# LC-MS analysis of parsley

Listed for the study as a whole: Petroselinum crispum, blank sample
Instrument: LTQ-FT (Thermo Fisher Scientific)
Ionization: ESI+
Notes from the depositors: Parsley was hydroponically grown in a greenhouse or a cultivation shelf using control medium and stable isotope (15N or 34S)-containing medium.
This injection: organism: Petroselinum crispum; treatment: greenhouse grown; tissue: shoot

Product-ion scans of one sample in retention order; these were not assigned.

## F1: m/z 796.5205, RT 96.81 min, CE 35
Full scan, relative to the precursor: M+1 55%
252.1773 / 84
329.1118 / 390
342.6726 / 67
390.7556 / 150
393.2659 / 93
409.4006 / 107
470.1824 / 189
491.3035 / 1000
519.3832 / 65
537.3443 / 82
547.4168 / 232
561.4401 / 70
565.5176 / 70
567.5663 / 116
568.2650 / 111
569.0294 / 72
575.4666 / 107
579.5932 / 80
587.3856 / 68
591.4786 / 63
599.4449 / 72
609.2850 / 276
643.6360 / 70
655.3211 / 88
709.3422 / 162
711.1873 / 93
729.7388 / 68
737.3038 / 86
746.4324 / 62
751.2014 / 70
753.5977 / 89
754.8433 / 109
762.0394 / 92
769.6003 / 127
770.7523 / 79
779.4797 / 499

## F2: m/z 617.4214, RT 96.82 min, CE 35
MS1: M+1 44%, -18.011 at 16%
178.9947 / 45
221.1674 / 53
223.1955 / 51
233.1462 / 134
251.2205 / 44
268.9060 / 66
283.2190 / 49
285.2177 / 43
303.2274 / 78
306.2122 / 47
309.3818 / 65
320.2366 / 92
330.3948 / 48
337.3734 / 54
343.3687 / 95
352.0557 / 49
374.2483 / 90
378.3685 / 134
379.6954 / 207
388.3888 / 84
391.3326 / 68
394.2376 / 55
401.3005 / 55
405.2454 / 50
406.7628 / 63
478.5048 / 48
480.7485 / 48
482.3180 / 73
558.3813 / 71
560.8298 / 65
564.3444 / 63
567.6675 / 58
574.3049 / 51
582.4050 / 293
599.8760 / 123
600.4980 / 1000

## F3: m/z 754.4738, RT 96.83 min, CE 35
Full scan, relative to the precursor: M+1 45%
241.1418 / 71
255.2314 / 74
276.9776 / 57
339.0620 / 91
348.2674 / 66
355.6859 / 86
391.3222 / 63
404.0814 / 58
451.3719 / 104
457.4575 / 77
483.5335 / 77
499.3844 / 64
509.1543 / 55
512.6998 / 62
520.2563 / 67
525.8100 / 62
539.4072 / 356
548.4031 / 64
557.4254 / 1000
566.3018 / 60
575.4711 / 141
597.5012 / 83
612.4644 / 71
651.5746 / 169
673.5072 / 79
677.3976 / 67
682.9819 / 84
692.1281 / 90
694.3602 / 81
695.6328 / 70
701.5566 / 144
710.3182 / 63
718.4616 / 93
719.1972 / 238
735.4064 / 223
736.3908 / 705

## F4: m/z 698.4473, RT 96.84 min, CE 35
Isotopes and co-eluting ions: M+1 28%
409.4491 / 45
483.4150 / 139
501.3566 / 1000
519.4230 / 111
645.3025 / 309
662.9295 / 30

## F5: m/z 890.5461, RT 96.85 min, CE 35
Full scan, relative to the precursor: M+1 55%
313.2935 / 77
356.4354 / 101
380.0881 / 115
386.7399 / 231
394.2392 / 82
435.1133 / 115
463.0905 / 162
491.1827 / 106
520.5256 / 257
531.4669 / 1000
543.9014 / 398
549.6548 / 88
579.4123 / 190
602.0214 / 120
613.2143 / 131
619.8314 / 172
626.3344 / 77
666.9345 / 150
675.4831 / 391
681.7373 / 231
693.5444 / 124
706.4921 / 164
725.5387 / 109
728.5397 / 91
741.5751 / 120
770.8569 / 214
771.5021 / 106
799.8858 / 226
802.3687 / 105
829.5475 / 308
831.0961 / 216
837.5707 / 92
842.2713 / 193
854.7303 / 279
872.4813 / 125
873.3530 / 111

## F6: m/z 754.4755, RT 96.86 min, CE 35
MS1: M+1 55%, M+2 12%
291.0016 / 55
335.9695 / 115
352.1385 / 94
366.7820 / 78
387.0104 / 59
391.1668 / 75
403.3326 / 76
436.4857 / 63
441.1509 / 72
447.3755 / 132
451.1848 / 57
465.3649 / 144
470.9797 / 57
481.4554 / 81
489.3954 / 58
508.5960 / 59
521.4329 / 148
538.6597 / 143
551.1718 / 97
557.4771 / 1000
566.3098 / 100
567.1224 / 90
588.3412 / 80
592.3274 / 103
617.6304 / 77
633.4226 / 116
655.6843 / 110
680.3656 / 60
701.1471 / 120
701.7957 / 65
707.9843 / 73
709.7812 / 107
711.9500 / 123
717.9945 / 61
719.3847 / 281
735.9786 / 424

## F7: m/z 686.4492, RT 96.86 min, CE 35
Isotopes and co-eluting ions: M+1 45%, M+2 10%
221.1370 / 83
224.9331 / 88
229.1405 / 196
262.8189 / 105
315.1753 / 101
341.8391 / 84
351.7698 / 84
369.4180 / 137
371.2806 / 178
383.1722 / 142
413.2574 / 229
417.6587 / 117
453.0508 / 91
454.5244 / 158
467.1265 / 105
470.7971 / 92
489.4189 / 1000
498.6071 / 194
506.3514 / 92
507.4427 / 273
515.4057 / 222
526.4243 / 145
527.5412 / 87
547.2695 / 104
569.4009 / 93
570.3381 / 143
609.1240 / 201
622.2682 / 96
626.2963 / 129
633.0287 / 147
642.6713 / 175
650.8370 / 214
651.4788 / 356
654.0048 / 106
668.5722 / 237
669.4382 / 94

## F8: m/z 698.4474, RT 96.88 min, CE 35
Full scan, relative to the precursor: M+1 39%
335.3030 / 35
409.4396 / 43
483.4188 / 110
501.3961 / 1000
519.1543 / 81
645.4731 / 275
663.4518 / 39

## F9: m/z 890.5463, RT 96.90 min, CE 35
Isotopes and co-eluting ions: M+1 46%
308.3091 / 103
330.2798 / 142
337.1964 / 132
353.1282 / 127
363.4410 / 195
405.2786 / 87
439.4185 / 92
455.3616 / 117
457.3182 / 93
480.5044 / 148
513.2592 / 360
514.9850 / 112
519.4548 / 77
530.9449 / 443
531.6235 / 443
562.4197 / 113
584.4114 / 169
590.2483 / 68
613.3965 / 614
638.2101 / 86
657.5026 / 138
675.4028 / 1000
681.5924 / 169
683.6204 / 92
693.8554 / 82
721.2241 / 141
725.4520 / 146
729.5435 / 174
740.0469 / 86
745.9135 / 109
755.1245 / 107
758.7485 / 227
775.4900 / 107
776.5550 / 236
854.3469 / 139
873.6312 / 97

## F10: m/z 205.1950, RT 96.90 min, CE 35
81.0266 / 92
95.0036 / 285
107.0513 / 84
109.0566 / 374
120.9818 / 512
123.1105 / 147
135.0384 / 458
149.1134 / 1000
163.0247 / 164
177.0769 / 49

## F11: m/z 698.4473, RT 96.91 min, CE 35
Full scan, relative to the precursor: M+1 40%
409.4022 / 32
483.3975 / 99
501.3344 / 1000
519.3406 / 82
645.3303 / 326
663.3425 / 83

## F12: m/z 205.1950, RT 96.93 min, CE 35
80.9817 / 136
94.9976 / 294
107.0322 / 107
108.9831 / 385
121.0695 / 542
123.1052 / 151
135.1066 / 537
149.0513 / 1000
163.1430 / 182
177.1638 / 57

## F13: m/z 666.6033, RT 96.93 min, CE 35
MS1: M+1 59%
190.9595 / 132
207.1751 / 190
241.1199 / 199
251.1733 / 147
279.0208 / 224
287.0975 / 229
297.2956 / 156
322.9489 / 143
329.1600 / 254
366.9416 / 153
368.3585 / 177
387.0367 / 243
403.3009 / 161
417.1861 / 162
419.4751 / 245
435.4459 / 135
452.0789 / 324
453.1641 / 174
465.0634 / 247
491.2889 / 204
519.2114 / 291
535.2706 / 648
549.1459 / 240
553.3423 / 145
589.2258 / 187
589.8414 / 262
593.1938 / 270
607.4572 / 390
611.4214 / 169
621.4379 / 223
623.3720 / 167
624.6740 / 166
631.3466 / 206
635.2834 / 323
649.4681 / 1000
650.2490 / 292

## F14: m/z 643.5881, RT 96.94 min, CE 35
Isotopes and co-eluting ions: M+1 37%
206.0643 / 123
261.1452 / 117
287.2665 / 194
323.0715 / 108
327.1724 / 140
333.1843 / 216
336.9634 / 363
346.9069 / 161
350.2079 / 112
385.1233 / 188
395.1309 / 156
405.4682 / 179
406.3867 / 349
414.2476 / 126
444.5363 / 152
446.2699 / 115
454.0399 / 112
458.9879 / 309
513.3878 / 112
542.6093 / 130
559.4178 / 114
566.5585 / 122
568.2824 / 126
591.0911 / 132
594.7175 / 234
595.7699 / 139
597.7354 / 101
598.3721 / 108
600.5291 / 112
601.5438 / 202
608.6567 / 203
609.3404 / 163
613.2361 / 114
617.5957 / 118
626.5278 / 1000
627.4193 / 181

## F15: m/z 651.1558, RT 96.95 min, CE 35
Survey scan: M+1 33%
271.0982 / 1000
433.1943 / 33
475.2665 / 38
519.0958 / 631
565.0974 / 69

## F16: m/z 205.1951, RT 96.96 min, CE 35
80.9716 / 96
94.9747 / 310
107.0275 / 112
109.0616 / 385
120.9384 / 579
123.0110 / 149
134.9924 / 470
149.1010 / 1000
163.1154 / 176
177.0555 / 43

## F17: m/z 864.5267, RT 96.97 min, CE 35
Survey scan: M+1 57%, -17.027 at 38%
306.1835 / 221
314.3116 / 187
329.1960 / 314
335.2466 / 121
372.3666 / 240
394.8983 / 147
465.4399 / 140
476.4753 / 141
477.4839 / 149
485.3375 / 258
504.5609 / 121
505.9249 / 194
518.5381 / 193
555.6404 / 356
562.1546 / 149
565.1228 / 147
583.5575 / 441
594.0317 / 103
642.6080 / 212
655.1608 / 186
670.5102 / 140
677.4877 / 149
682.3932 / 194
690.8289 / 211
697.2733 / 340
706.3206 / 340
722.3828 / 146
732.2510 / 620
734.5837 / 240
736.0441 / 121
750.5203 / 296
764.5732 / 130
804.6033 / 230
826.2191 / 372
846.6710 / 1000
847.3969 / 825

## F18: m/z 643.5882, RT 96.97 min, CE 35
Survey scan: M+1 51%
245.0882 / 191
284.8932 / 129
318.8552 / 141
349.7126 / 137
353.1107 / 203
359.3190 / 137
395.2400 / 181
397.1772 / 140
414.2109 / 178
424.4954 / 180
435.3737 / 216
448.5488 / 444
459.2117 / 605
461.4731 / 160
464.7887 / 140
467.3801 / 286
469.2819 / 222
472.4800 / 147
479.2266 / 128
482.1091 / 190
493.1141 / 165
529.6241 / 152
546.9921 / 193
563.5151 / 179
581.2779 / 311
582.5672 / 133
584.4177 / 180
589.7672 / 153
591.1071 / 642
598.6061 / 290
608.4157 / 271
609.2468 / 753
613.0773 / 141
615.4792 / 284
626.2385 / 787
627.1021 / 1000

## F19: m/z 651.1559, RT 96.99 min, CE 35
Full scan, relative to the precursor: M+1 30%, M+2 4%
271.0572 / 1000
433.0623 / 59
519.1723 / 604
564.9855 / 54

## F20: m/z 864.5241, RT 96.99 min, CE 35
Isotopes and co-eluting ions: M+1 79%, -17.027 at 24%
279.0774 / 99
309.1760 / 61
327.0517 / 57
345.1174 / 69
348.3956 / 83
385.2164 / 54
394.2264 / 72
442.2844 / 110
450.3765 / 57
498.2235 / 58
499.0685 / 130
515.7241 / 128
522.5483 / 242
532.5583 / 69
572.2924 / 102
596.5635 / 73
632.5875 / 107
635.2452 / 58
641.1542 / 50
654.9831 / 54
660.2322 / 84
683.2767 / 273
692.1338 / 65
699.9665 / 83
718.7187 / 153
721.4886 / 80
726.4649 / 83
730.6185 / 75
759.1299 / 229
804.2999 / 267
804.9214 / 64
805.7662 / 76
820.6202 / 76
829.6843 / 76
846.7635 / 1000
847.4612 / 154

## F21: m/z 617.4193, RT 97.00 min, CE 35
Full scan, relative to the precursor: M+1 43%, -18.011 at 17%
181.2090 / 53
210.1862 / 49
221.1452 / 108
225.2137 / 73
279.0978 / 69
285.3514 / 74
319.3023 / 66
331.2657 / 47
339.3222 / 58
345.2352 / 73
365.2587 / 55
368.9700 / 76
379.2911 / 73
397.2828 / 204
401.3813 / 67
409.2680 / 65
413.4144 / 56
431.3019 / 135
433.2825 / 53
441.3721 / 57
449.3541 / 155
463.4254 / 48
493.3784 / 57
499.3222 / 169
501.4063 / 75
525.2736 / 66
529.2205 / 85
535.6857 / 71
541.4058 / 57
555.4955 / 66
557.6020 / 77
559.2637 / 71
573.9049 / 56
581.7964 / 108
585.1671 / 60
599.5649 / 1000

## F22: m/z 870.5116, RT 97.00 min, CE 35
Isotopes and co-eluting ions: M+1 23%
279.0402 / 47
321.2509 / 41
322.9845 / 60
367.3670 / 52
451.2296 / 44
541.3967 / 37
542.4286 / 135
673.2859 / 395
705.8038 / 413
706.5158 / 1000
718.5086 / 34
732.7841 / 45
852.3438 / 74

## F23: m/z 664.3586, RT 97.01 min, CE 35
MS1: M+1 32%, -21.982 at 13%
191.1123 / 506
202.9999 / 206
204.8201 / 267
218.9963 / 137
221.0593 / 174
234.8805 / 323
248.9411 / 403
278.8241 / 414
290.7028 / 97
292.8975 / 267
309.1891 / 148
323.1488 / 216
334.8427 / 248
336.9832 / 197
339.2125 / 108
351.0605 / 315
365.1055 / 106
367.0851 / 291
379.2792 / 157
381.0511 / 159
409.3466 / 155
439.2101 / 707
467.2252 / 1000
501.5688 / 99
522.3499 / 219
523.2734 / 159
556.9263 / 208
575.4042 / 134
603.7187 / 121
605.5884 / 119
607.3021 / 204
608.2805 / 167
629.2294 / 249
645.4219 / 203
646.3890 / 200
647.0058 / 106

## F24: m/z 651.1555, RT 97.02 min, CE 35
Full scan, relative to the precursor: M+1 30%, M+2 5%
271.1297 / 1000
432.9360 / 47
475.1652 / 31
519.1646 / 588
565.1606 / 57

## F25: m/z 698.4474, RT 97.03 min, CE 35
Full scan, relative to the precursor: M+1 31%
207.1740 / 42
305.1091 / 39
335.1842 / 48
381.0655 / 45
417.3718 / 44
427.3929 / 40
439.1295 / 40
443.5197 / 44
483.4448 / 57
501.6929 / 285
502.4160 / 1000
507.4078 / 58
511.5437 / 75
520.3594 / 86
536.8408 / 47
541.2866 / 49
564.7155 / 41
565.8685 / 78
567.4957 / 41
569.3707 / 39
585.3109 / 53
610.8508 / 39
611.6215 / 51
623.4274 / 51
625.4649 / 105
628.7224 / 82
639.2697 / 140
645.8687 / 199
646.5466 / 494
654.2433 / 46
655.0336 / 68
655.6761 / 40
663.4888 / 183
664.2296 / 98
680.7154 / 92
681.5380 / 264

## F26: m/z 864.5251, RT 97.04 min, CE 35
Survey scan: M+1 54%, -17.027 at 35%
305.3622 / 70
338.2676 / 100
351.7874 / 142
378.9078 / 147
395.1528 / 97
423.2846 / 99
436.4098 / 140
443.0366 / 73
445.4516 / 108
492.2936 / 227
518.1076 / 91
560.0222 / 77
563.7513 / 77
577.4002 / 108
581.4244 / 138
583.6795 / 161
587.5536 / 119
588.1989 / 69
599.2936 / 110
603.1780 / 77
609.0925 / 72
641.3324 / 69
642.0693 / 107
652.4375 / 92
656.2774 / 66
661.2936 / 84
702.2454 / 81
723.3134 / 300
751.2559 / 93
777.6263 / 69
802.8652 / 77
804.5551 / 253
820.7131 / 80
829.2094 / 139
846.8260 / 1000
847.6334 / 364

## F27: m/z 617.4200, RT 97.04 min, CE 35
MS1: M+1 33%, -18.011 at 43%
195.1552 / 53
196.8641 / 49
221.2260 / 69
223.2075 / 55
287.0751 / 56
311.0972 / 47
325.3177 / 44
335.0676 / 72
351.0892 / 56
361.4113 / 60
373.4387 / 32
399.3017 / 48
413.3254 / 34
417.3237 / 57
431.2856 / 53
449.5480 / 43
453.1942 / 33
461.2725 / 50
471.3535 / 39
487.3787 / 43
511.4538 / 66
525.1176 / 87
529.3310 / 81
534.3817 / 31
557.5003 / 31
559.3669 / 172
571.0650 / 80
573.5032 / 59
599.3221 / 1000

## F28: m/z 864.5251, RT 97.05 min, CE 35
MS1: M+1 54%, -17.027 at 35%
319.2286 / 293
391.3010 / 94
407.4078 / 241
412.1665 / 126
449.4552 / 363
461.1503 / 211
515.5564 / 100
527.3034 / 136
549.4968 / 131
553.5194 / 287
563.4255 / 439
565.8049 / 347
601.5089 / 100
607.5199 / 105
611.4612 / 130
612.7173 / 131
615.3650 / 93
640.3998 / 523
672.5132 / 141
683.4273 / 184
689.3649 / 535
690.5939 / 105
692.3293 / 197
707.9453 / 131
709.5490 / 101
713.3027 / 95
727.7756 / 235
751.2497 / 161
763.3660 / 105
791.4857 / 121
804.7404 / 254
821.3342 / 100
829.5322 / 282
833.3157 / 473
847.5390 / 1000
848.3509 / 463

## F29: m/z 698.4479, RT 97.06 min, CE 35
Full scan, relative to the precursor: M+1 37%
307.2497 / 35
331.0364 / 69
337.3791 / 45
355.0946 / 49
363.2787 / 41
365.1395 / 48
370.3917 / 46
410.8950 / 47
465.3592 / 81
469.2948 / 101
475.2828 / 39
483.4783 / 41
484.3143 / 46
488.4956 / 41
499.5595 / 38
501.4409 / 242
502.4435 / 1000
520.6440 / 67
553.6008 / 44
555.2762 / 54
559.3818 / 46
569.2802 / 85
583.4621 / 35
601.6638 / 37
610.4225 / 50
611.4583 / 70
628.5765 / 78
639.5518 / 76
640.7253 / 54
646.3633 / 604
663.7337 / 64
664.4491 / 143
667.5438 / 65
669.3493 / 40
680.6952 / 63
681.5383 / 142

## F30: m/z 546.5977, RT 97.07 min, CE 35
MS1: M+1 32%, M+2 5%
294.3402 / 57
296.3206 / 1000
297.3719 / 163
528.3030 / 40
529.1622 / 86

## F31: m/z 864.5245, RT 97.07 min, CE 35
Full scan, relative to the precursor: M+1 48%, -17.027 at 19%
301.7377 / 128
309.0177 / 119
393.2744 / 127
407.2726 / 127
453.1620 / 177
502.5746 / 310
507.7605 / 128
525.3160 / 432
551.4957 / 318
561.4086 / 160
577.6157 / 134
601.3505 / 361
603.4933 / 152
606.3730 / 202
633.4852 / 305
647.2262 / 160
657.4239 / 467
666.2953 / 427
678.5765 / 118
687.5922 / 160
688.3165 / 188
691.2151 / 244
701.8943 / 177
707.6595 / 185
709.6624 / 161
711.6571 / 177
719.4417 / 192
751.1625 / 218
759.9094 / 169
765.7070 / 134
793.2858 / 119
805.6114 / 977
815.5641 / 277
818.4715 / 160
847.7165 / 1000
848.4924 / 549

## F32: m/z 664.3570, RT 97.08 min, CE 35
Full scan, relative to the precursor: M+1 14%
191.0096 / 128
203.1302 / 102
205.1129 / 181
219.1440 / 123
235.2487 / 136
249.1033 / 266
263.2571 / 101
265.1396 / 73
278.9722 / 219
293.1042 / 239
323.1288 / 102
327.2990 / 74
335.1016 / 129
367.0837 / 223
381.1378 / 93
410.8027 / 83
422.7256 / 70
425.1050 / 171
434.2661 / 85
438.9964 / 378
466.5578 / 472
467.1653 / 1000
521.9078 / 161
522.6166 / 173
523.5547 / 148
529.6444 / 147
556.9805 / 164
568.5514 / 69
589.4226 / 101
601.2482 / 73
605.3716 / 113
607.1651 / 123
608.2759 / 105
628.8853 / 150
645.5364 / 120
646.5988 / 267

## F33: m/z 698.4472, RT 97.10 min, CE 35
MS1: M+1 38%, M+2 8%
364.2322 / 43
376.1901 / 42
383.3585 / 64
390.6797 / 43
395.3997 / 52
397.2826 / 50
398.4406 / 108
409.0739 / 93
413.1632 / 83
439.4286 / 39
443.3911 / 41
448.3315 / 75
451.3184 / 57
463.5540 / 43
483.2908 / 42
484.4943 / 53
501.3076 / 292
502.2811 / 1000
511.4371 / 74
520.2764 / 176
527.2150 / 62
539.1132 / 66
543.3974 / 53
556.9494 / 65
563.9376 / 58
567.2659 / 75
610.3423 / 65
623.4214 / 52
625.6912 / 46
628.3474 / 97
637.6760 / 59
639.3890 / 82
646.3351 / 720
663.3279 / 108
664.1878 / 259
680.9374 / 149

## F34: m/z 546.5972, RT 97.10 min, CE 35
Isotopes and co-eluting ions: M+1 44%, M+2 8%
296.3526 / 1000
528.3745 / 42
529.2380 / 87

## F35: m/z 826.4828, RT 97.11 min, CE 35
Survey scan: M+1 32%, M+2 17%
235.0756 / 35
265.0123 / 31
279.0860 / 139
309.2420 / 39
323.0404 / 161
353.2133 / 32
366.9182 / 109
411.1263 / 76
511.3726 / 45
533.3719 / 105
535.4184 / 37
586.8013 / 185
628.6158 / 41
629.2661 / 1000
748.8905 / 32
790.0145 / 47

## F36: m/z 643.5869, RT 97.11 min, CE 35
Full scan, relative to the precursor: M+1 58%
191.2012 / 79
208.9671 / 73
268.1661 / 76
278.8163 / 79
295.2552 / 98
313.2082 / 180
321.2169 / 82
327.0712 / 75
335.3391 / 149
353.1159 / 123
355.0454 / 183
369.1337 / 121
370.8712 / 153
371.9610 / 98
385.2552 / 79
397.4645 / 79
413.3024 / 129
423.5088 / 82
439.1878 / 77
441.3293 / 85
453.1564 / 79
485.3575 / 114
510.9279 / 66
513.1680 / 127
516.5596 / 144
517.3139 / 65
555.2908 / 334
557.2814 / 132
581.3331 / 63
583.3771 / 227
584.0543 / 71
599.4356 / 84
609.2815 / 238
625.4236 / 1000
626.5056 / 400
628.2367 / 126

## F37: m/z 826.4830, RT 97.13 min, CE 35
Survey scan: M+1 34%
235.0400 / 59
276.9854 / 54
278.9451 / 172
307.2025 / 38
322.9156 / 56
365.2925 / 38
367.0001 / 202
410.9627 / 36
439.5029 / 32
455.0708 / 54
512.5261 / 30
535.1205 / 97
587.1207 / 93
628.5587 / 110
629.2292 / 1000
661.5745 / 32
790.5497 / 43
809.2479 / 41

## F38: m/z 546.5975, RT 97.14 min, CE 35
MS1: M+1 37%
296.3124 / 1000
528.4303 / 39
529.3211 / 102

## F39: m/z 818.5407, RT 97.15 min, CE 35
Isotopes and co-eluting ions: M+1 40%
287.0555 / 267
309.3148 / 130
377.1757 / 340
408.3140 / 254
431.3453 / 186
474.4758 / 239
490.3298 / 686
508.3445 / 130
512.2593 / 342
543.4515 / 158
558.5298 / 172
567.1734 / 215
570.5046 / 483
575.9576 / 622
597.4096 / 299
604.4510 / 522
611.2191 / 436
619.4597 / 224
626.9510 / 1000
638.7328 / 960
660.7151 / 940
697.2808 / 691
699.4281 / 186
705.0690 / 257
714.5805 / 394
720.1932 / 243
730.5656 / 765
731.3858 / 313
738.4924 / 380
756.4329 / 186
758.6795 / 939
760.6158 / 996
800.3269 / 816

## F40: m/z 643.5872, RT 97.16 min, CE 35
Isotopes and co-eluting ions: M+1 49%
251.0557 / 192
275.3331 / 67
287.2071 / 129
291.0524 / 75
333.2338 / 122
353.1815 / 71
367.2582 / 124
372.0702 / 236
375.0768 / 74
391.3886 / 128
397.1375 / 81
411.3547 / 77
424.4890 / 172
455.1629 / 123
463.3593 / 170
471.2658 / 105
483.5157 / 150
513.2871 / 174
529.2622 / 90
539.3207 / 68
545.4902 / 96
548.1516 / 84
552.9554 / 125
555.3880 / 81
558.6323 / 71
566.7308 / 153
583.2641 / 254
584.4733 / 88
586.0351 / 109
599.2199 / 123
607.3304 / 127
608.0872 / 235
612.8585 / 108
625.3708 / 1000
626.4444 / 242
628.5299 / 123
